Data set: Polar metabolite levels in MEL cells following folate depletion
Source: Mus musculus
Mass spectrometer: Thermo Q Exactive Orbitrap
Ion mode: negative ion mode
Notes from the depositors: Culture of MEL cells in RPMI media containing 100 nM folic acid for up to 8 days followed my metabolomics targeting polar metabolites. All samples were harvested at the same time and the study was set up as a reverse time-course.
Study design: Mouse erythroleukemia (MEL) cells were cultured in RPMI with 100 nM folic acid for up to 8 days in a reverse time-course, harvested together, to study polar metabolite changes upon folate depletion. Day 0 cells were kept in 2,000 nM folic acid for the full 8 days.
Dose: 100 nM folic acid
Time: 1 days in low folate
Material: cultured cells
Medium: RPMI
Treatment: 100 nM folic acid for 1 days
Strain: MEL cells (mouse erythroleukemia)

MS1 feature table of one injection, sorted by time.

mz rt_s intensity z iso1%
132.057 295 1.9e5 - -
145.052 295 1.9e5 - -
121.052 295 1.3e5 - -
120.057 295 6.7e4 - -
134.036 295 6.0e4 - -
186.078 295 5.5e4 - -
136.052 295 5.0e4 - -
214.092 295 4.9e4 - -
118.041 295 4.6e4 - -
148.062 295 4.0e4 - -
173.027 295 3.7e4 - -
216.088 295 3.4e4 - -
299.150 295 3.0e4 - -
101.989 296 3.1e4 - -
135.971 298 4.0e5 - -
156.076 298 1.2e5 - -
125.900 298 4.3e4 - -
97.041 298 3.0e4 - -
281.176 298 2.7e4 - -
460.332 298 2.6e4 - -
94.984 299 8.7e4 - -
113.036 299 5.9e4 - -
187.073 299 4.3e4 - -
183.103 299 3.7e4 - -
268.106 299 3.4e4 - -
430.837 299 3.0e4 - -
341.197 299 2.9e4 - -
140.072 299 2.8e4 - -
91.030 299 2.8e4 - -
235.954 299 2.8e4 - -
116.960 301 4.2e5 - -
310.903 301 1.0e5 - -
131.055 301 4.7e4 - -
196.011 301 4.4e4 - -
193.087 301 3.5e4 - -
155.047 301 3.5e4 - -
96.009 301 2.8e4 - -
197.083 301 2.7e4 - -
232.925 302 3.5e5 - -
129.025 302 5.2e4 - -
254.907 302 4.6e4 - -
288.121 302 4.5e4 - -
245.078 302 3.8e4 - -
137.967 302 3.3e4 - -
148.953 302 2.3e4 - -
174.955 304 6.8e4 - -
190.018 304 5.7e4 - -
192.104 304 3.2e4 - -
235.134 304 2.8e4 - -
339.328 304 2.4e4 - -
241.182 304 2.4e4 - -
148.008 305 1.3e5 - -
252.111 305 4.8e4 - -
307.196 305 4.1e4 - -
210.114 305 2.9e4 - -
268.237 305 2.8e4 - -
191.108 307 3.4e4 - -
204.089 307 2.4e4 - -
234.150 307 2.3e4 - -
116.929 308 4.8e5 - -
130.051 308 4.8e5 - -
135.067 308 4.9e4 - -
255.124 308 2.7e4 - -
94.993 310 9.4e4 - -
272.966 310 3.7e4 - -
200.174 310 2.7e4 - -
132.049 310 2.3e4 - -
323.151 311 2.7e4 - -
128.036 312 4.1e5 - -
181.051 312 2.5e5 1 12
250.145 312 3.7e4 - -
139.052 312 3.0e4 - -
360.889 312 2.6e4 - -
320.897 314 6.6e4 - -
395.391 314 3.2e4 - -
129.031 314 2.5e4 - -
239.093 314 2.4e4 - -
154.943 314 2.4e4 - -
116.929 315 4.7e5 - -
258.968 315 7.6e4 - -
188.021 315 6.9e4 - -
105.936 315 4.9e4 - -
390.050 315 3.3e4 - -
232.925 317 4.5e5 - -
82.954 317 3.3e5 - -
91.040 317 2.2e5 - -
256.971 317 2.1e5 - -
370.870 317 1.1e5 - -
125.047 317 4.3e4 - -
170.102 317 3.0e4 - -
313.005 317 2.7e4 - -
226.084 318 2.6e5 1 15
84.951 318 1.2e5 - -
140.048 318 1.0e5 - -
274.982 318 6.4e4 - -
272.884 318 4.8e4 - -
178.018 318 3.6e4 - -
216.020 318 2.7e4 - -
83.014 320 1.8e5 - -
371.976 320 5.6e4 - -
